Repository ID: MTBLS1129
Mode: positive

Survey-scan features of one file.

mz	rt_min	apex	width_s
186.925	0.52	1.6e5	2
174.992	0.55	9.3e4	3
204.123	0.57	2.8e5	2
123.056	0.57	5.9e5	2
137.047	0.60	2.7e6	3
159.027	0.60	1.7e5	3
220.999	0.60	1.5e5	3
153.041	0.68	2.4e5	3
202.180	0.77	2.8e5	5
329.029	0.84	7.3e4	5
267.059	0.85	1.6e5	4
136.076	0.87	1.2e5	4
182.081	0.87	7.8e4	4
165.055	0.87	8.9e4	4
214.920	1.02	7.9e5	1
84.961	1.02	7.4e5	1
186.925	1.02	1.7e5	2
298.045	1.02	7.6e4	1
268.103	1.26	9.7e4	4
152.056	1.48	9.2e4	6
137.047	1.49	3.9e5	6
291.070	1.49	3.0e5	7
559.150	1.49	1.6e5	4
307.045	1.49	9.7e4	8
214.920	1.52	7.3e5	1
84.961	1.52	7.0e5	1
474.839	1.52	1.6e5	2
186.925	1.52	1.5e5	2
344.880	1.52	1.3e5	2
298.046	1.52	7.5e4	2
97.992	1.52	6.1e4	52
143.998	1.76	1.6e5	53
120.082	1.91	1.6e6	2
166.088	1.91	2.6e5	2
103.055	1.91	1.8e5	2
320.098	1.94	1.3e5	2
250.093	1.97	1.1e5	2
214.920	2.02	7.3e5	1
84.961	2.02	6.7e5	1
344.879	2.02	1.3e5	1
230.141	2.13	9.0e4	2
302.195	2.24	7.0e4	2
261.133	2.30	7.9e4	2
298.097	2.30	6.4e4	3
188.071	2.34	6.8e5	2
146.060	2.34	8.5e4	2
214.920	2.52	8.3e5	1
84.961	2.52	7.2e5	1
186.925	2.52	1.6e5	2
316.212	2.62	2.1e5	2
248.223	2.79	6.5e4	2
476.305	2.84	6.2e4	2
125.987	2.97	1.6e5	123
214.920	3.02	8.1e5	1
84.961	3.02	7.0e5	1
186.925	3.02	1.6e5	2
344.880	3.02	1.4e5	3
182.191	3.17	6.3e4	2
214.920	3.52	8.1e5	1
84.961	3.52	7.2e5	1
218.212	3.55	7.3e4	2
233.080	3.62	1.2e5	2
196.171	3.82	7.6e4	207
606.136	3.95	6.2e4	2
617.142	3.96	7.2e4	2
628.150	3.97	9.1e4	2
639.157	3.98	1.0e5	2
638.905	3.98	7.1e4	2
650.161	3.99	1.1e5	2
649.911	3.99	8.1e4	2
651.403	3.99	6.4e4	2
661.172	3.99	1.4e5	3
660.921	3.99	9.6e4	3
662.406	3.99	8.0e4	3
672.174	4.00	1.7e5	2
671.925	4.00	1.1e5	2
673.416	4.00	9.0e4	2
541.348	4.00	8.2e4	2
889.887	4.00	7.7e4	2
673.162	4.00	6.8e4	2
542.338	4.00	6.5e4	2
683.184	4.01	1.9e5	2
682.933	4.01	1.3e5	2
550.153	4.01	1.1e5	2
684.421	4.01	9.8e4	2
904.560	4.01	9.0e4	2
551.143	4.01	8.6e4	2
550.354	4.01	8.5e4	2
549.952	4.01	8.2e4	2
550.944	4.01	7.3e4	2
683.686	4.01	7.1e4	2
684.173	4.01	7.1e4	2
551.344	4.01	6.2e4	2
84.961	4.01	6.8e5	1
694.192	4.02	2.2e5	2
694.440	4.02	1.8e5	2
558.961	4.02	1.6e5	2
693.938	4.02	1.3e5	2
559.948	4.02	1.3e5	2
558.758	4.02	1.2e5	2
